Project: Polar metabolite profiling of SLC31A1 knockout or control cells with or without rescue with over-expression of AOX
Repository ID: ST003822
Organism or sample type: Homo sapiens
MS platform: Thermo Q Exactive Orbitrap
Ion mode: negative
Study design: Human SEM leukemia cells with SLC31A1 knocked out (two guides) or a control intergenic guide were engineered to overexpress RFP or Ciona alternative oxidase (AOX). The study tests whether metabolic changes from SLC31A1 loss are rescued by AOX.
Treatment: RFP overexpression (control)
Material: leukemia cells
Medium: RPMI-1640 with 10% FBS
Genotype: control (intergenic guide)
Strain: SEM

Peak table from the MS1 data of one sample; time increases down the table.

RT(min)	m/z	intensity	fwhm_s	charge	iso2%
7.33	237.125	1.4e5	43	-	-
7.33	471.100	1.2e5	18	-	-
7.33	129.092	1.2e5	44	-	-
7.33	112.999	1.1e5	29	-	-
7.33	225.004	8.6e4	15	-	-
7.33	251.041	8.4e4	29	-	-
7.33	276.073	7.4e4	37	-	-
7.36	257.031	1.7e6	21	1	-
7.36	206.031	1.3e6	38	-	-
7.36	375.075	9.6e5	22	1	-
7.36	164.989	6.0e5	42	-	-
7.36	479.085	2.5e5	25	-	-
7.36	297.047	2.5e5	24	-	-
7.36	107.024	2.5e5	22	-	-
7.36	476.086	2.4e5	21	-	-
7.36	374.079	2.4e5	24	-	-
7.36	406.044	2.0e5	16	-	-
7.36	171.139	1.8e5	42	-	-
7.36	458.903	1.4e5	22	-	-
7.36	449.057	1.3e5	15	-	-
7.36	181.014	1.1e5	8	-	-
7.36	593.119	1.0e5	21	1	-
7.36	131.017	1.0e5	6	-	-
7.36	100.012	9.8e4	6	-	-
7.36	475.091	9.3e4	18	-	-
7.36	451.073	9.1e4	9	-	-
7.36	161.046	7.5e4	18	-	-
7.38	575.108	1.3e5	23	-	-
7.38	283.265	2.2e5	63	-	-
7.38	784.156	1.2e5	11	-	-
7.38	228.013	1.1e5	5	-	-
7.38	114.020	1.0e5	30	-	-
7.41	87.009	1.2e6	23	-	-
7.41	294.055	2.0e5	41	-	-
7.41	98.025	2.0e5	57	-	-
7.41	139.005	9.9e4	6	-	-
7.41	251.998	8.2e4	18	-	-
7.41	104.991	8.1e4	11	-	-
7.41	140.035	7.7e4	9	-	-
7.43	325.998	1.6e5	23	1	-
7.43	381.032	1.0e5	14	-	-
7.43	224.003	7.1e4	11	-	-
7.46	131.018	1.4e5	6	-	-
7.46	173.046	8.9e4	15	-	-
7.46	200.986	8.4e4	20	-	-
7.48	162.041	9.2e5	33	-	-
7.48	102.020	4.1e5	55	-	-
7.48	320.044	2.3e5	16	-	-
7.48	375.057	1.8e5	42	-	-
7.48	216.015	1.7e5	42	-	-
7.48	382.064	1.4e5	21	-	-
7.48	157.014	1.4e5	14	-	-
7.48	474.088	1.1e5	21	-	-
7.48	139.005	9.9e4	12	-	-
7.48	168.013	9.8e4	27	-	-
7.48	505.065	9.6e4	20	-	-
7.48	84.009	9.5e4	14	-	-
7.48	293.068	9.2e4	11	-	-
7.48	171.067	8.6e4	17	-	-
7.48	207.030	8.2e4	6	-	-
7.48	156.030	7.3e4	8	-	-
7.48	505.104	7.3e4	25	-	-
7.50	398.059	1.3e5	18	-	-
7.51	401.057	2.5e5	37	-	-
7.51	110.025	2.2e5	61	-	-
7.51	272.944	1.6e5	14	-	-
7.51	419.065	1.3e5	10	-	-
7.51	189.052	1.2e5	33	-	-
7.51	354.069	9.2e4	20	-	-
7.51	176.020	9.2e4	32	-	-
7.51	387.058	8.3e4	24	-	-
7.53	270.946	1.8e5	13	-	-
7.53	149.046	6.9e5	30	-	-
7.53	112.988	6.9e5	18	-	-
7.53	165.020	3.5e5	48	-	-
7.53	229.036	2.8e5	23	-	-
7.53	74.025	2.0e5	50	-	-
7.53	166.055	1.7e5	44	-	-
7.53	153.990	1.5e5	9	-	-
7.53	118.015	1.5e5	29	-	-
7.53	364.053	1.1e5	7	-	-
7.53	347.026	1.0e5	18	-	-
7.53	207.034	9.9e4	17	-	-
7.53	523.075	9.6e4	15	-	-
7.53	139.998	9.0e4	15	-	-
7.53	125.002	8.5e4	15	-	-
7.53	229.959	8.2e4	7	-	-
7.56	106.996	5.0e5	48	-	-
7.56	71.014	4.7e5	17	-	-
7.56	154.003	1.7e5	18	-	-
7.56	366.997	1.4e5	27	-	-
7.56	197.996	1.4e5	12	-	-
7.56	403.062	1.0e5	14	-	-
7.56	185.112	1.0e5	11	-	-
7.56	100.987	8.6e4	6	-	-
7.58	183.000	4.2e5	39	-	-
7.58	76.970	3.6e5	41	-	-
7.58	96.977	1.6e5	38	-	-
7.58	366.971	7.6e4	8	-	-
7.61	199.991	1.8e5	55	-	-
